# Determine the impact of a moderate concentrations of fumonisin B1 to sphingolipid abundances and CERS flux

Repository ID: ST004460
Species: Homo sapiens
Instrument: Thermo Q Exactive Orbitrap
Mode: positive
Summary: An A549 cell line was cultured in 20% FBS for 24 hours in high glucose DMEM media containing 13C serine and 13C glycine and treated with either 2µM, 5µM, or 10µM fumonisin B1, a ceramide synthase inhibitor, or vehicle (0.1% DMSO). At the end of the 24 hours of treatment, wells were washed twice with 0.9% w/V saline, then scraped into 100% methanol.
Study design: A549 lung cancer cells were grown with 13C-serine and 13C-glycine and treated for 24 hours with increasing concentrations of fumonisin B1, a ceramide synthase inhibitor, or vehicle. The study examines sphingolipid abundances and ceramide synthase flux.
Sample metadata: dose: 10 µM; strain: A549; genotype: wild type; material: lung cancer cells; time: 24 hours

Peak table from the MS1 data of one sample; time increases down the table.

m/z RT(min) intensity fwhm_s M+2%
912.743 15.26 2.0e5 13 -
1457.025 15.31 2.1e5 11 46
732.618 15.33 1.7e5 8 -
925.747 15.33 1.4e5 14 -
744.594 15.33 1.3e5 7 -
1724.468 15.41 2.5e5 24 -
1494.947 15.42 3.5e5 12 -
1407.008 15.43 2.8e5 9 38
680.683 15.44 4.5e5 6 16
1465.952 15.44 2.2e5 9 44
678.677 15.44 1.8e5 6 -
1427.998 15.45 1.5e6 10 40
1471.962 15.45 9.4e5 10 44
662.673 15.45 5.8e5 7 -
1493.944 15.45 3.9e5 10 -
702.665 15.45 2.9e5 6 -
660.666 15.45 2.3e5 6 -
601.520 15.45 2.2e5 10 -
1412.966 15.45 1.3e5 7 -
1495.040 15.46 2.1e5 8 -
636.666 15.46 1.7e5 7 -
1722.469 15.48 3.7e5 23 -
1739.481 15.48 2.1e5 6 -
878.757 15.48 1.5e5 4 -
684.615 15.49 4.5e5 12 -
584.562 15.49 2.9e5 7 -
1725.468 15.49 1.9e5 24 -
1411.965 15.49 1.3e5 11 -
1720.470 15.50 1.7e5 24 -
858.696 15.52 3.5e5 8 91
941.806 15.52 1.5e5 8 -
1721.470 15.53 2.7e5 25 -
896.709 15.54 3.7e5 13 -
522.562 15.60 2.7e5 7 -
1437.980 15.63 4.4e5 11 -
994.332 15.63 2.2e5 7 93
1415.998 15.64 2.3e5 13 -
1459.962 15.64 1.5e5 10 -
1433.025 15.65 8.5e5 12 45
670.635 15.66 1.6e5 8 -
731.765 15.67 1.8e5 9 -
749.795 15.67 1.4e5 8 -
635.598 15.67 1.3e5 8 -
1519.960 15.68 1.8e5 10 -
1647.452 15.68 1.6e5 19 105
922.725 15.70 6.1e5 13 -
1454.014 15.70 5.2e5 10 49
1439.987 15.70 1.8e5 12 -
1064.304 15.71 1.6e6 11 -
1475.996 15.71 1.1e6 11 46
903.752 15.71 1.6e5 12 -
1377.981 15.71 1.4e5 7 -
852.793 15.71 1.3e5 21 -
1395.009 15.72 4.5e5 8 41
2113.574 15.72 4.3e5 10 -
1497.977 15.72 3.9e5 11 50
748.791 15.72 2.3e5 9 -
2108.576 15.72 2.0e5 9 -
1065.803 15.73 1.2e6 10 -
1399.965 15.73 2.2e5 9 48
2115.575 15.73 1.8e5 9 38
902.750 15.74 6.8e5 12 -
1520.964 15.74 1.7e5 10 -
1067.302 15.74 3.7e5 10 -
923.728 15.74 3.2e5 15 -
1065.304 15.75 1.5e6 10 -
2112.575 15.75 5.2e5 11 -
2114.574 15.75 3.3e5 9 -
967.822 15.75 2.9e5 8 19
783.728 15.75 1.3e5 10 -
850.787 15.76 5.5e5 24 -
1063.304 15.76 5.4e5 10 -
701.606 15.77 3.1e5 13 -
1067.803 15.77 1.6e5 9 -
696.651 15.78 4.5e5 13 11
782.724 15.78 2.6e5 12 -
926.759 15.80 5.1e5 16 -
661.615 15.82 2.7e5 17 -
724.719 15.83 1.4e5 10 -
1448.966 15.88 3.6e5 9 -
1443.017 15.88 1.3e5 11 -
1403.998 15.90 5.8e5 9 39
1459.040 15.90 5.7e5 11 -
1214.342 15.90 2.0e5 18 -
1425.980 15.91 1.1e6 9 42
1469.944 15.91 1.8e5 8 36
1442.013 15.91 1.7e5 10 -
1447.963 15.92 3.4e5 10 -
1463.995 15.92 2.5e5 13 48
577.520 15.92 1.6e5 12 -
1461.047 15.94 2.5e5 12 -
1212.842 15.99 2.8e5 19 -
728.625 16.02 1.4e5 9 -
722.667 16.04 4.6e5 9 -
687.629 16.04 2.0e5 9 -
1211.843 16.04 1.4e5 19 -
727.622 16.05 2.8e5 9 -
950.759 16.05 1.5e5 11 30
1128.318 16.06 1.7e6 6 108
1502.011 16.06 1.6e5 12 -
1214.841 16.07 1.3e5 16 -
1134.313 16.08 1.3e5 7 -
1497.055 16.10 3.2e5 13 -
1468.971 16.11 1.7e5 11 -
1495.959 16.12 3.3e5 14 -
575.504 16.12 1.8e5 14 -
1473.978 16.13 7.9e5 14 -
603.535 16.13 2.4e5 13 -
908.866 16.14 1.3e5 34 -
1430.014 16.15 1.1e6 14 42
1475.985 16.15 3.4e5 13 -
1496.963 16.15 3.2e5 15 -
1467.968 16.15 1.9e5 10 -
1433.023 16.16 1.8e5 15 -
1474.981 16.17 6.9e5 13 -
1451.053 16.18 1.9e5 12 -
1497.968 16.18 1.5e5 14 -
1455.005 16.19 3.5e5 13 -
1816.499 16.22 1.4e5 6 47
915.765 16.23 1.9e5 6 -
1815.499 16.25 1.6e5 6 -
920.772 16.26 1.2e5 13 -
921.776 16.29 1.3e5 12 -
729.677 16.30 1.5e5 7 -
914.758 16.35 1.2e5 17 -
1456.030 16.42 5.5e5 12 57
1476.066 16.42 3.6e5 12 -
1436.044 16.42 2.7e5 9 16
1522.979 16.42 2.0e5 12 -
1500.997 16.43 3.6e5 12 -
1478.012 16.43 1.1e6 12 43
1439.996 16.43 1.7e5 9 -
1499.994 16.45 4.0e5 12 -
1435.041 16.45 3.1e5 8 -
1424.394 16.46 8.7e5 10 -
1521.975 16.46 2.4e5 13 -
1502.001 16.46 2.0e5 14 -
1481.022 16.46 1.8e5 13 -
1440.999 16.46 1.3e5 9 -
1068.351 16.62 1.4e5 7 97
876.803 16.63 5.8e5 24 -
1467.015 16.65 1.8e5 14 -
878.811 16.65 1.5e5 19 -
877.807 16.69 3.9e5 21 -
1462.060 16.69 3.4e5 15 -
1461.057 16.72 3.7e5 16 -
1463.063 16.72 1.7e5 15 -
969.837 16.73 2.2e5 11 23
1466.012 16.73 2.0e5 14 -
1471.960 16.77 1.9e5 7 52
1427.996 16.78 1.1e6 8 38
1449.978 16.78 3.8e5 9 45
1099.617 16.78 3.0e5 6 -
712.646 16.78 3.0e5 9 17
577.520 16.79 2.3e5 10 -
1116.644 16.79 1.6e5 7 -
1406.014 16.80 5.7e5 8 -
902.759 16.80 3.4e5 15 -
1499.073 16.84 2.7e5 15 45
612.593 16.85 1.4e5 7 -
1574.432 16.86 1.5e6 17 -
1575.432 16.90 1.6e6 17 45
1573.433 16.90 1.4e6 17 -
1572.432 16.90 8.9e5 18 -
954.835 16.90 1.5e5 18 -
698.667 16.97 3.7e5 9 13
550.593 16.97 2.5e5 7 -
664.633 16.97 1.3e5 8 -
703.622 17.00 2.7e5 9 -
663.630 17.00 2.6e5 9 -
1454.012 17.02 4.7e5 13 49
903.664 17.02 1.3e5 8 -
1449.057 17.03 1.1e6 12 41
1432.030 17.03 2.9e5 10 -
1034.303 17.03 1.9e5 12 -
1434.036 17.03 1.3e5 10 -
928.775 17.04 3.3e5 16 -
1452.066 17.04 1.7e5 13 -
882.735 17.05 1.3e6 7 22
887.690 17.05 3.6e5 8 21
1433.033 17.05 2.4e5 13 -
1475.994 17.05 2.0e5 12 -
838.787 17.06 4.7e5 21 -
1035.302 17.08 1.7e5 15 -
725.686 17.09 2.5e5 11 -
839.791 17.10 2.8e5 18 -
960.284 17.10 2.1e5 12 -
1208.333 17.10 1.6e5 8 -
507.514 17.10 1.4e5 7 -
1202.337 17.11 1.3e6 8 -
929.778 17.11 2.0e5 16 -
954.275 17.11 1.7e5 7 -
1034.803 17.11 1.5e5 16 -
729.638 17.12 3.2e5 20 -
689.645 17.13 2.3e5 21 -
724.683 17.14 4.9e5 21 -
960.783 17.14 2.2e5 10 -
872.772 17.15 3.6e5 13 -
1904.534 17.16 1.4e5 13 -
873.776 17.17 3.4e5 13 21
